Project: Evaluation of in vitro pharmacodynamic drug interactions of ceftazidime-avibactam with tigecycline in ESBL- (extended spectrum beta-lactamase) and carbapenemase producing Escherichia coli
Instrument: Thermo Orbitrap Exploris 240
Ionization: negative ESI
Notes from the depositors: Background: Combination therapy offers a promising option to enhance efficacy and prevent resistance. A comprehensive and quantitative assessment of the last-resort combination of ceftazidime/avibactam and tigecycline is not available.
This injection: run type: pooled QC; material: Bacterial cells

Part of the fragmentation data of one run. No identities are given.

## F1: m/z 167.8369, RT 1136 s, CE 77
132.8682 : 1.00
167.8371 : 0.17

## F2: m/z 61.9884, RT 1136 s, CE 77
45.9936 : 0.08
61.9885 : 1.00

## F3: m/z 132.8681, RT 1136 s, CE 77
41.9612 : 0.01
65.0146 : 0.02
106.0409 : 0.02
132.8681 : 1.00

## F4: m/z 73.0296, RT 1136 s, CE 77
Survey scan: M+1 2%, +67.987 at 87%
71.2325 : 0.05
73.0296 : 1.00

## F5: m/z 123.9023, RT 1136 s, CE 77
41.0146 : 0.06
45.0082 : 0.02
82.0301 : 0.03
82.0413 : 0.06
91.0237 : 0.02
94.0299 : 0.03
123.9024 : 1.00

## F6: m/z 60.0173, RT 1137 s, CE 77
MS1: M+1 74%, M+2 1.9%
59.9854 : 0.02
60.0173 : 1.00

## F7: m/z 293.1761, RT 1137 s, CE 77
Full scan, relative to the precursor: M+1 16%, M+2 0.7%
71.0142 : 0.07
90.0800 : 0.02
96.9603 : 0.04
192.1163 : 0.07
193.1612 : 0.04
220.1472 : 0.57
221.1550 : 1.00
236.1057 : 0.70
274.8796 : 0.05

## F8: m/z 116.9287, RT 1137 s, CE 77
68.9746 : 0.01
90.0100 : 0.02
99.9259 : 0.34
116.9286 : 1.00

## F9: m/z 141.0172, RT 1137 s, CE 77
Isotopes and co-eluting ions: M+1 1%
49.0455 : 0.03
49.9783 : 0.02
59.0139 : 1.00

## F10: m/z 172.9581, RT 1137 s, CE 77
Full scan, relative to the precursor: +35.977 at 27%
76.9703 : 0.17
124.2360 : 0.03
136.5128 : 0.04
154.9477 : 1.00

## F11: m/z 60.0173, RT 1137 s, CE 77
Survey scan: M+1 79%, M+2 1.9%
57.9792 : 1.00

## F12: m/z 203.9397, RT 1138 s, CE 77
65.8949 : 0.16
106.0413 : 1.00
114.9375 : 0.28
203.9400 : 0.18

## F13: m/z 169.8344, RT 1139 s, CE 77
132.8681 : 0.33
134.8657 : 1.00
169.8344 : 0.23

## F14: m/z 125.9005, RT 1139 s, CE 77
48.0699 : 0.02
53.1281 : 0.02
55.5962 : 0.03
57.6693 : 0.02
69.6715 : 0.02
75.4077 : 0.02
123.4812 : 0.03
125.9001 : 1.00

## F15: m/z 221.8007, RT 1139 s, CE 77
61.9884 : 0.38
95.0727 : 0.07
123.9024 : 1.00
159.8718 : 0.07
159.8874 : 0.27
221.7998 : 0.17

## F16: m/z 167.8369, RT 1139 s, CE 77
132.8681 : 1.00
167.8371 : 0.16

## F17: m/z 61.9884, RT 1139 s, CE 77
45.9935 : 0.08
61.9885 : 1.00

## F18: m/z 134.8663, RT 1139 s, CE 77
97.0032 : 0.01
99.9258 : 0.06
134.8657 : 1.00

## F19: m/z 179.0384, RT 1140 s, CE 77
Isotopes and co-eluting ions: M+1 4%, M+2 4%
42.4972 : 0.83
58.1494 : 0.92
64.3896 : 0.90
101.2067 : 1.00

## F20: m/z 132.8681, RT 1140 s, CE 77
65.0147 : 0.02
71.9484 : 0.01
92.0252 : 0.01
97.9317 : 0.01
103.8769 : 0.01
106.0417 : 0.01
132.8681 : 1.00

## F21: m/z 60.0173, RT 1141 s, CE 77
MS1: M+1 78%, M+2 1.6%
59.9855 : 0.02
60.0173 : 1.00

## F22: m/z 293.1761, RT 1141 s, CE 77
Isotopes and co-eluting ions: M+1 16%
67.9265 : 0.02
71.0140 : 0.06
74.9439 : 0.02
96.9603 : 0.04
146.8212 : 0.03
166.0840 : 0.03
192.1149 : 0.06
220.1473 : 0.50
221.1551 : 1.00
236.1057 : 0.56
274.8822 : 0.04
293.1784 : 0.06

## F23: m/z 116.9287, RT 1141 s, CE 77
90.0108 : 0.01
99.9260 : 0.33
101.2437 : 0.01
116.9287 : 1.00

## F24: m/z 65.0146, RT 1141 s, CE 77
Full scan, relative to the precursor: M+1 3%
49.9931 : 0.01
65.0147 : 1.00

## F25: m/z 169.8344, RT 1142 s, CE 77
132.8681 : 0.32
134.8657 : 1.00
169.8343 : 0.22

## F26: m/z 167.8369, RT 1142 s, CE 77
66.0101 : 0.01
132.8681 : 1.00
167.8371 : 0.18

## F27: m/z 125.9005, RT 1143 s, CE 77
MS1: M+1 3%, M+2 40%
45.1841 : 0.03
61.0128 : 0.03
68.8990 : 0.03
84.2703 : 0.03
125.9001 : 1.00

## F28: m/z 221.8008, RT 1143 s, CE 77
61.9885 : 0.30
64.0474 : 0.06
64.0520 : 0.06
75.9244 : 0.07
78.9913 : 0.06
94.8771 : 0.06
123.9022 : 1.00
159.8869 : 0.17
171.8829 : 0.06
221.8017 : 0.10

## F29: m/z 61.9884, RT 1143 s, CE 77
45.9936 : 0.07
61.9885 : 1.00

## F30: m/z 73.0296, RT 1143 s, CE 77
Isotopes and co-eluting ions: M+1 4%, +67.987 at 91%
42.1173 : 0.03
73.0296 : 1.00

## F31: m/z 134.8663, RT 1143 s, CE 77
60.9535 : 0.01
68.9980 : 0.01
99.9262 : 0.06
134.8657 : 1.00

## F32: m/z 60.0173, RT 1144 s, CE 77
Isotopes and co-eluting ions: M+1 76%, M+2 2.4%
59.0140 : 0.01
59.9854 : 0.03
60.0173 : 1.00

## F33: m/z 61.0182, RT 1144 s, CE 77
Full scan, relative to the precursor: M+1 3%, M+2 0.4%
60.9932 : 0.02
61.0182 : 1.00

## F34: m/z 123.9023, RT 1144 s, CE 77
41.0146 : 0.11
48.9351 : 0.02
58.0747 : 0.02
82.0410 : 0.05
123.9023 : 1.00

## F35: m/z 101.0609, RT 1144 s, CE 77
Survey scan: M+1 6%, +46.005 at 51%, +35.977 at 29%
101.0611 : 1.00

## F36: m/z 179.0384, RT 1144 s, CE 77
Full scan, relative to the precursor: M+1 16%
56.4409 : 1.00
163.0934 : 0.89

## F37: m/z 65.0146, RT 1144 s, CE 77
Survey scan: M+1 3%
46.0513 : 0.01
65.0147 : 1.00

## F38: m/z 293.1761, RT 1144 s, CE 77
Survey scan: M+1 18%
71.0142 : 0.05
96.9602 : 0.05
148.0532 : 0.02
192.1159 : 0.07
193.1611 : 0.03
220.1472 : 0.59
221.1549 : 1.00
221.1822 : 0.05
236.1056 : 0.61
239.2929 : 0.02
274.8819 : 0.05
293.1800 : 0.06

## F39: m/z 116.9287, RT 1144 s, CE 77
90.0102 : 0.02
99.9260 : 0.39
110.9773 : 0.01
116.9286 : 1.00

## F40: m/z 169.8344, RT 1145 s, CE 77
132.8681 : 0.34
134.8656 : 1.00
169.8344 : 0.24

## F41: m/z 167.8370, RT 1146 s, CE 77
132.8681 : 1.00
167.8370 : 0.17

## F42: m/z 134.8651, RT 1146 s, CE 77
99.9258 : 0.07
134.8657 : 1.00

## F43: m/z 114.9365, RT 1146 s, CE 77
73.0410 : 0.16
97.9318 : 0.09
114.9363 : 1.00

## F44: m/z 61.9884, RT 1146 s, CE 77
45.9936 : 0.07
61.9885 : 1.00

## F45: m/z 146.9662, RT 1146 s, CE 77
41.0146 : 0.08
57.9758 : 0.08
58.0661 : 0.06
61.9885 : 1.00
68.0840 : 0.07
73.9941 : 0.08
104.8673 : 0.08

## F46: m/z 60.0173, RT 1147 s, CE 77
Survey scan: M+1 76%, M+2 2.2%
59.9855 : 0.02
60.0173 : 1.00

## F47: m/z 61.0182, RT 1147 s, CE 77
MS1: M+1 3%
60.9932 : 0.01
61.0182 : 1.00

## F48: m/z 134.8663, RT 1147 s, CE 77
92.0256 : 0.01
99.9263 : 0.07
134.8657 : 1.00

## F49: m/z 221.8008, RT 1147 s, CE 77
61.9886 : 0.26
116.0416 : 0.06
123.9023 : 1.00
136.9405 : 0.07
159.8875 : 0.18
221.8017 : 0.09

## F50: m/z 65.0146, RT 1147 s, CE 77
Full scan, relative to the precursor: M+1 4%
64.0068 : 0.03
65.0147 : 1.00

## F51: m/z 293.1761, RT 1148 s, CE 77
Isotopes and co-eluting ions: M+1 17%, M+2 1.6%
71.0140 : 0.06
71.0379 : 0.02
96.9608 : 0.04
98.8774 : 0.03
192.1161 : 0.10
193.1597 : 0.04
220.1471 : 0.57
221.1549 : 1.00
236.1057 : 0.62
236.1338 : 0.04
274.8820 : 0.05
293.1786 : 0.07

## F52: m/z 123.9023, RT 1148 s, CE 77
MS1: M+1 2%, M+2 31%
41.0146 : 0.18
41.9986 : 0.05
82.0303 : 0.04
82.0413 : 0.10
123.9023 : 1.00

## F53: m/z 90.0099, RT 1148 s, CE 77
42.8913 : 0.03
78.0004 : 0.04
90.0100 : 1.00

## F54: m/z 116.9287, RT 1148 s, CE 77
90.0098 : 0.03
99.9260 : 0.37
116.9286 : 1.00

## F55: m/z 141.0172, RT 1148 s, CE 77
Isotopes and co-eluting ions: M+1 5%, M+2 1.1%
59.0140 : 1.00
87.0268 : 0.02
89.9736 : 0.02
109.8503 : 0.03

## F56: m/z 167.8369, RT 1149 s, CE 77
132.8681 : 1.00
167.8370 : 0.20

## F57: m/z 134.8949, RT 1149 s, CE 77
99.9258 : 0.16
134.8948 : 1.00

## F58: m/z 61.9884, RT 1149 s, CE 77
45.9936 : 0.07
61.9885 : 1.00

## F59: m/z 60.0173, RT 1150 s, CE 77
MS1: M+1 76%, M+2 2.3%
59.9855 : 0.02
60.0173 : 1.00

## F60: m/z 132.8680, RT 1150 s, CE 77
55.0269 : 0.01
65.0145 : 0.02
91.0301 : 0.01
106.0413 : 0.04
132.8681 : 1.00

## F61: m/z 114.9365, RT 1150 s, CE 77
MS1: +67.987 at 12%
41.9988 : 0.04
73.0412 : 0.10
97.9318 : 0.05
98.9176 : 0.03
114.9362 : 1.00

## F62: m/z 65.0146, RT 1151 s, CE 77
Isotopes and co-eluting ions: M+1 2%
64.0070 : 0.02
65.0147 : 1.00

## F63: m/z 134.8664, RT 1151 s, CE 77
93.0460 : 0.01
99.9260 : 0.09
134.8657 : 1.00

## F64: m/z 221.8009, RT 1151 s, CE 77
61.9885 : 0.28
73.0554 : 0.08
123.9023 : 1.00
159.8868 : 0.19
179.9834 : 0.09
221.8003 : 0.17

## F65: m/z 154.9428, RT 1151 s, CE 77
66.0100 : 1.00
76.9704 : 0.29
84.1050 : 0.17
146.1241 : 0.17

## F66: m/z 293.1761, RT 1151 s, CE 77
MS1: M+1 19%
71.0140 : 0.07
74.0334 : 0.02
96.9604 : 0.03
192.1160 : 0.08
193.1603 : 0.03
220.1473 : 0.50
221.1550 : 1.00
236.1058 : 0.69
274.8823 : 0.05
293.1801 : 0.05

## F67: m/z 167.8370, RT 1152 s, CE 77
66.0100 : 0.01
132.8681 : 1.00
167.8371 : 0.15

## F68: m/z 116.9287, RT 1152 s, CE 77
90.0099 : 0.10
98.8973 : 0.01
99.9260 : 0.41
116.9281 : 1.00

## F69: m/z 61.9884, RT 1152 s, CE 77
45.9936 : 0.07
61.9885 : 1.00

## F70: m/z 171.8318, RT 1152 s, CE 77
83.0253 : 0.04
106.0071 : 0.02
134.8658 : 0.93
136.8631 : 1.00
171.8319 : 0.22

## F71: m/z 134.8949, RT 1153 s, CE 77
65.9987 : 0.03
99.9259 : 0.14
134.8948 : 1.00

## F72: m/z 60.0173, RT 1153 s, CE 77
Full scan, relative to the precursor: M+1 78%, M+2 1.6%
59.9855 : 0.02
60.0173 : 1.00

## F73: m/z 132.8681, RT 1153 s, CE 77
65.0147 : 0.07
91.0306 : 0.02
92.0257 : 0.02
106.0412 : 0.04
132.8682 : 1.00

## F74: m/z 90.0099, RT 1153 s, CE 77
58.1256 : 0.07
68.4851 : 0.08
69.0295 : 0.07
90.0099 : 1.00

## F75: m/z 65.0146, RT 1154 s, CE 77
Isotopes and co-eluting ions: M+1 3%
64.0068 : 0.02
65.0147 : 1.00

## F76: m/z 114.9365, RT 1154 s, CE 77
73.0411 : 0.14
94.9039 : 0.06
97.9317 : 0.13
114.9360 : 1.00

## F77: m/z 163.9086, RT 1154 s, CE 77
45.3202 : 0.16
57.6085 : 0.18
58.0327 : 0.16
66.0099 : 1.00
96.9113 : 0.17
97.1953 : 0.19
146.5243 : 0.19

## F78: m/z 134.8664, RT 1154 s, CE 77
43.0369 : 0.01
65.9986 : 0.01
92.0260 : 0.02
99.9258 : 0.07
134.8657 : 1.00

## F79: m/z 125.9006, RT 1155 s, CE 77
42.9548 : 0.02
62.0154 : 0.02
72.0721 : 0.02
74.9471 : 0.02
125.9001 : 1.00

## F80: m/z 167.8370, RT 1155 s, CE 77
132.8681 : 1.00
167.8370 : 0.15

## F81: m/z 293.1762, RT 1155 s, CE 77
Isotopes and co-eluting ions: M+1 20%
71.0140 : 0.05
96.9609 : 0.04
192.1167 : 0.07
193.1598 : 0.04
220.1470 : 0.54
221.1550 : 1.00
236.1058 : 0.62
274.8826 : 0.03
293.1801 : 0.03

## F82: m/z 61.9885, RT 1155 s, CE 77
45.9935 : 0.07
61.9885 : 1.00

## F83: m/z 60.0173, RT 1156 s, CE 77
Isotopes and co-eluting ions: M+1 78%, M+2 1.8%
59.9854 : 0.02
60.0173 : 1.00

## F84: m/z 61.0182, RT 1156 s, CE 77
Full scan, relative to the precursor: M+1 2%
44.0261 : 0.01
61.0182 : 1.00

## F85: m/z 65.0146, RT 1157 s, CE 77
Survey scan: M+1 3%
64.0068 : 0.04
65.0147 : 1.00

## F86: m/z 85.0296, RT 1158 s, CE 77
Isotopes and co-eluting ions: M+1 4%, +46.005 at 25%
85.0044 : 0.22
85.0297 : 1.00

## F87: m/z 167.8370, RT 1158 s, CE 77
132.8681 : 1.00
167.8372 : 0.12

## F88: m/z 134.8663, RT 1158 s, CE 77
41.7559 : 0.01
42.5544 : 0.01
99.9258 : 0.06
110.4395 : 0.01
134.8657 : 1.00

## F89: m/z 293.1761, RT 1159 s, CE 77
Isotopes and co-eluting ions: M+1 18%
71.0141 : 0.06
88.0106 : 0.02
96.9604 : 0.03
112.1333 : 0.02
140.8843 : 0.02
192.1166 : 0.05
193.1611 : 0.04
218.0955 : 0.02
220.1472 : 0.44
221.1549 : 1.00
236.0749 : 0.04
236.1056 : 0.72
274.8818 : 0.04
293.1782 : 0.07

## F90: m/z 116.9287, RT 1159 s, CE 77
90.0100 : 0.06
99.9260 : 0.35
116.9284 : 1.00

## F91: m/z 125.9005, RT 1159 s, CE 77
42.2506 : 0.03
46.7008 : 0.03
52.2972 : 0.03
55.8131 : 0.03
60.0218 : 0.03
68.4183 : 0.03
114.3403 : 0.03
125.9001 : 1.00
